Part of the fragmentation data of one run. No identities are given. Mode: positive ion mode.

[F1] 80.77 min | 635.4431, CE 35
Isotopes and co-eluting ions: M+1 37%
409.429 12
585.399 33
602.520 3
603.467 12
617.397 100

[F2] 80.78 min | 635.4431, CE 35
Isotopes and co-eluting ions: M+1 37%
409.271 9
410.371 7
423.356 1
576.523 2
585.432 22
586.511 30
603.374 10
604.512 12
617.458 81
618.482 100

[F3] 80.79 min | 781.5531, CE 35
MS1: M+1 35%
351.395 48
453.304 48
621.294 50
659.774 77
660.946 42
738.767 45
747.417 37
751.238 39
763.425 100
765.301 50

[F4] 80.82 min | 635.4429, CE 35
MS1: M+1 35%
409.303 15
410.342 10
569.464 1
576.424 2
585.415 26
586.460 41
603.343 13
604.373 13
617.413 83
618.522 100

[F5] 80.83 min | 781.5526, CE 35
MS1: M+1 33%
609.643 87
619.224 64
661.101 57
686.989 94
694.983 61
707.414 57
730.496 54
734.899 61
750.218 49
763.634 100

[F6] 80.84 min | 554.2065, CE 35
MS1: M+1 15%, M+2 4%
344.083 77
360.176 48
386.157 100
402.219 95
448.254 11
494.407 19
508.231 26
512.306 32
535.452 23
536.367 56

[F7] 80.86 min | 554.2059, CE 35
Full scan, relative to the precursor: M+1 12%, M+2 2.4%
344.164 67
360.180 44
386.177 100
402.168 96
428.253 16
494.271 16
508.052 17
512.284 36
535.316 18
536.384 48

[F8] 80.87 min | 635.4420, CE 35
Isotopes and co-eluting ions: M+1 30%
409.346 8
410.322 7
423.242 2
576.405 4
585.531 18
586.567 31
603.374 9
604.389 11
617.463 57
618.459 100

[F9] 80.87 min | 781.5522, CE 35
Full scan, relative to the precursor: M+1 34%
350.998 15
479.194 15
536.586 29
613.815 28
629.623 18
644.221 16
683.651 21
735.857 20
749.697 34
763.114 100

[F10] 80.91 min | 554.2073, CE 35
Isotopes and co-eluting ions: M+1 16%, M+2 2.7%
210.068 12
344.152 77
360.223 49
386.158 100
402.221 77
494.276 20
508.338 12
512.299 28
535.423 10
536.376 37

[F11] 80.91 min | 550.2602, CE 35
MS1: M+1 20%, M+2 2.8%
308.097 3
403.303 100
421.136 7
451.150 1
475.312 8
477.510 1
531.660 4
532.348 3
541.263 2

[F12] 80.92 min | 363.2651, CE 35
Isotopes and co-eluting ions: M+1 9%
217.244 2
221.249 15
263.254 37
280.180 100
316.125 2
317.343 2
320.261 6
345.306 22
346.205 15
354.743 2

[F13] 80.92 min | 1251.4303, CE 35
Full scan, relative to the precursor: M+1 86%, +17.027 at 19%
490.315 51
896.535 100
1214.509 57
1215.528 64

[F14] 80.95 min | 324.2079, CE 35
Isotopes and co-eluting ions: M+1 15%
212.122 2
268.119 100
306.220 1

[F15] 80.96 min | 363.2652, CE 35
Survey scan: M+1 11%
221.244 12
238.261 3
263.184 41
280.242 100
316.239 2
317.216 2
319.354 2
320.297 8
345.302 23
346.324 15

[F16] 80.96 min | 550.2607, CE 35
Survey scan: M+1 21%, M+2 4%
372.413 4
403.335 100
421.157 10
475.396 12
502.435 2
512.543 2
514.423 2
520.474 4
522.495 2
532.297 6

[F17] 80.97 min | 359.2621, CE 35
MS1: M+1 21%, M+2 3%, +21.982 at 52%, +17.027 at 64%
193.056 14
251.201 16
265.141 6
276.218 5
300.251 11
323.287 8
327.280 5
331.225 8
341.279 100
342.364 41

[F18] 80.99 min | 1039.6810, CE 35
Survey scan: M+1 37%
502.505 36
520.413 100
534.328 11
644.440 1
703.561 14
964.837 2

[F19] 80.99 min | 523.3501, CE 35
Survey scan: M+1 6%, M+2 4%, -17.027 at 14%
184.002 100
185.080 47
186.051 46
187.148 5
459.296 3
503.781 8
504.497 79
505.409 56
506.423 3
514.259 3

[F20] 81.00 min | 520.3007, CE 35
183.988 100
502.440 63

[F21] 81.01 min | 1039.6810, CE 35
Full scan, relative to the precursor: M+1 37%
502.471 38
503.487 12
520.333 100
521.417 25
535.562 3
703.395 15
704.487 4
980.625 3
981.729 3
1022.471 4

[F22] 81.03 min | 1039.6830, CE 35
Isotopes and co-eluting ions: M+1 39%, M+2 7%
502.485 45
520.415 100
534.419 12
703.463 13
980.692 3
1021.313 1

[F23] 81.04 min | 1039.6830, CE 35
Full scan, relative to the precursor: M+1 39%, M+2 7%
502.498 29
503.517 8
520.335 100
521.387 23
534.447 6
624.000 1
703.390 13
704.403 4
1022.708 1

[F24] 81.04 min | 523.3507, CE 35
183.991 100
185.003 75
186.088 59
187.063 10
213.189 7
492.539 4
499.907 3
504.478 45
505.486 99
513.650 3

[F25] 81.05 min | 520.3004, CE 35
183.995 100
502.432 64

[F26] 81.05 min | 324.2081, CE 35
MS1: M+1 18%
212.148 3
268.129 100
306.274 1

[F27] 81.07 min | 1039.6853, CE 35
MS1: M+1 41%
502.508 34
520.300 100
534.439 3
703.382 14
980.660 1

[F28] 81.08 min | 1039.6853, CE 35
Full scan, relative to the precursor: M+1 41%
502.475 35
503.567 6
520.302 100
521.362 26
534.328 5
703.372 15
704.385 3
980.318 1

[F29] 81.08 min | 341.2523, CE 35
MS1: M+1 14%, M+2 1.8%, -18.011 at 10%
109.000 2
120.987 3
135.033 4
146.945 2
149.041 2
175.083 2
217.056 2
247.221 5
305.291 2
323.335 100

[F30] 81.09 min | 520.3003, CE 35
183.971 100
502.429 60

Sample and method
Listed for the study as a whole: Petroselinum crispum, blank sample
Instrument: LTQ-FT (Thermo Fisher Scientific)
Sample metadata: organism: Petroselinum crispum; tissue: root; treatment: cultivation shelf grown; cultivar: Paramount
Project: LC-MS analysis of parsley
